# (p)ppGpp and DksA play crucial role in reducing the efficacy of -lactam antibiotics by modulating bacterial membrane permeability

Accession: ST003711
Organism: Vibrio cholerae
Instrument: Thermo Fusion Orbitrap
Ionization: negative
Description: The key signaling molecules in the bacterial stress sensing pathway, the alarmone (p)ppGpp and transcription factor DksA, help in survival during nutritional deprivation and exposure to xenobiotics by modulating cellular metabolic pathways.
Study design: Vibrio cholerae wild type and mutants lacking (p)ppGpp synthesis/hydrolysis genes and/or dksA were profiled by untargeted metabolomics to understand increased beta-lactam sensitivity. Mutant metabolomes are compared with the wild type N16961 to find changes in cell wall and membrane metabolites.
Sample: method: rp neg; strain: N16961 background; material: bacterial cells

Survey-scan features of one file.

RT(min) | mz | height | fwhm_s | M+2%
6.31 | 195.8108 | 2.5e3 | 14 | -
6.31 | 143.8650 | 2.3e3 | 16 | -
6.34 | 192.9934 | 8.3e3 | 213 | -
6.34 | 427.2201 | 7.0e3 | 7 | -
6.34 | 453.0818 | 5.2e3 | 11 | -
6.34 | 475.8375 | 4.6e3 | 9 | -
6.34 | 201.1132 | 4.4e3 | 27 | -
6.34 | 172.0979 | 3.9e3 | 16 | -
6.34 | 413.8817 | 3.9e3 | 23 | -
6.37 | 134.0471 | 3.3e4 | 44 | -
6.37 | 132.8677 | 2.9e4 | 85 | -
6.37 | 616.6875 | 2.5e4 | 5 | -
6.37 | 416.8470 | 5.1e3 | 172 | -
6.37 | 275.9188 | 4.2e3 | 18 | -
6.37 | 159.9862 | 4.1e3 | 37 | -
6.37 | 181.9766 | 4.1e3 | 67 | -
6.37 | 143.1076 | 4.0e3 | 19 | -
6.37 | 476.8747 | 3.9e3 | 11 | -
6.37 | 150.9467 | 3.3e3 | 28 | -
6.37 | 666.8420 | 3.0e3 | 14 | -
6.43 | 227.0133 | 2.6e4 | 5 | -
6.43 | 233.8612 | 5.7e3 | 35 | -
6.43 | 230.9001 | 4.4e3 | 14 | -
6.46 | 90.7736 | 6.1e3 | 27 | -
6.46 | 128.8779 | 4.0e3 | 60 | -
6.46 | 139.0148 | 3.4e3 | 19 | -
6.46 | 196.9444 | 3.2e3 | 18 | -
6.46 | 235.9088 | 3.2e3 | 14 | -
6.46 | 528.8432 | 3.1e3 | 14 | -
6.49 | 116.0351 | 2.7e4 | 195 | -
6.49 | 440.8893 | 7.3e3 | 18 | -
6.49 | 598.8540 | 6.1e3 | 124 | -
6.49 | 100.0038 | 4.9e3 | 172 | -
6.49 | 179.0349 | 4.7e3 | 37 | -
6.49 | 199.8869 | 4.3e3 | 51 | -
6.49 | 141.0192 | 4.3e3 | 27 | -
6.49 | 237.9305 | 3.9e3 | 21 | -
6.49 | 447.9189 | 3.8e3 | 23 | -
6.49 | 185.8656 | 3.7e3 | 16 | -
6.52 | 207.9761 | 3.8e3 | 18 | -
6.52 | 164.9474 | 3.5e3 | 11 | -
6.52 | 532.8662 | 2.7e3 | 18 | -
6.52 | 496.8593 | 2.7e3 | 23 | -
6.55 | 174.8286 | 5.7e3 | 23 | -
6.55 | 456.8787 | 4.3e3 | 48 | -
6.55 | 364.8783 | 3.3e3 | 16 | -
6.58 | 255.0264 | 3.8e3 | 11 | -
6.58 | 201.0769 | 3.6e3 | 12 | -
6.58 | 191.9290 | 3.0e3 | 16 | -
6.58 | 352.9879 | 2.7e3 | 23 | -
6.61 | 687.7244 | 8.8e3 | 5 | -
6.61 | 193.0354 | 4.9e3 | 97 | -
6.61 | 222.9501 | 4.2e3 | 48 | -
6.61 | 325.9013 | 3.9e3 | 18 | -
6.61 | 269.8451 | 3.7e3 | 18 | -
6.64 | 152.9784 | 1.7e4 | 202 | -
6.64 | 332.1618 | 1.3e4 | 7 | -
6.64 | 135.0311 | 4.0e3 | 50 | -
6.64 | 234.9119 | 3.9e3 | 58 | -
6.64 | 92.0097 | 3.0e3 | 19 | -
6.66 | 453.0820 | 1.0e4 | 7 | -
6.66 | 193.9519 | 4.6e3 | 12 | -
6.66 | 133.0141 | 4.1e3 | 35 | -
6.69 | 330.2037 | 1.5e4 | 11 | -
6.69 | 91.0115 | 1.2e4 | 37 | -
6.69 | 163.0400 | 9.3e3 | 30 | -
6.69 | 214.9534 | 4.3e3 | 82 | -
6.69 | 162.9398 | 3.9e3 | 19 | -
6.69 | 155.0348 | 3.4e3 | 12 | -
6.69 | 150.9986 | 3.4e3 | 12 | -
6.69 | 330.8993 | 3.2e3 | 9 | -
6.69 | 480.8861 | 2.8e3 | 11 | -
6.72 | 91.0141 | 1.6e4 | 25 | -
6.72 | 147.9628 | 1.1e4 | 241 | -
6.72 | 184.9503 | 5.7e3 | 39 | -
6.72 | 548.8737 | 3.8e3 | 34 | -
6.72 | 433.8368 | 3.8e3 | 46 | -
6.72 | 158.8466 | 3.6e3 | 32 | -
6.72 | 579.8408 | 3.3e3 | 21 | -
6.72 | 206.9217 | 3.2e3 | 11 | -
6.75 | 159.0662 | 2.9e4 | 14 | -
6.75 | 326.2087 | 6.3e3 | 16 | -
6.75 | 125.0243 | 4.5e3 | 19 | -
6.75 | 507.8759 | 4.0e3 | 114 | -
6.75 | 185.1183 | 3.6e3 | 39 | -
6.75 | 88.0120 | 3.4e3 | 27 | -
6.78 | 141.0556 | 2.5e4 | 27 | -
6.78 | 230.8999 | 3.6e3 | 12 | -
6.78 | 365.8887 | 3.4e3 | 9 | -
6.78 | 420.8998 | 3.3e3 | 14 | -
6.81 | 390.2037 | 1.9e4 | 7 | -
6.81 | 270.9710 | 4.4e3 | 44 | -
6.81 | 191.9316 | 4.3e3 | 25 | -
6.81 | 200.0632 | 4.2e3 | 23 | -
6.81 | 377.0055 | 3.3e3 | 14 | -
6.81 | 154.9961 | 2.7e3 | 11 | -
6.84 | 114.9896 | 7.2e3 | 11 | -
6.84 | 667.8587 | 4.2e3 | 16 | -
6.84 | 201.0769 | 3.2e3 | 12 | -
6.84 | 375.8440 | 3.0e3 | 14 | -
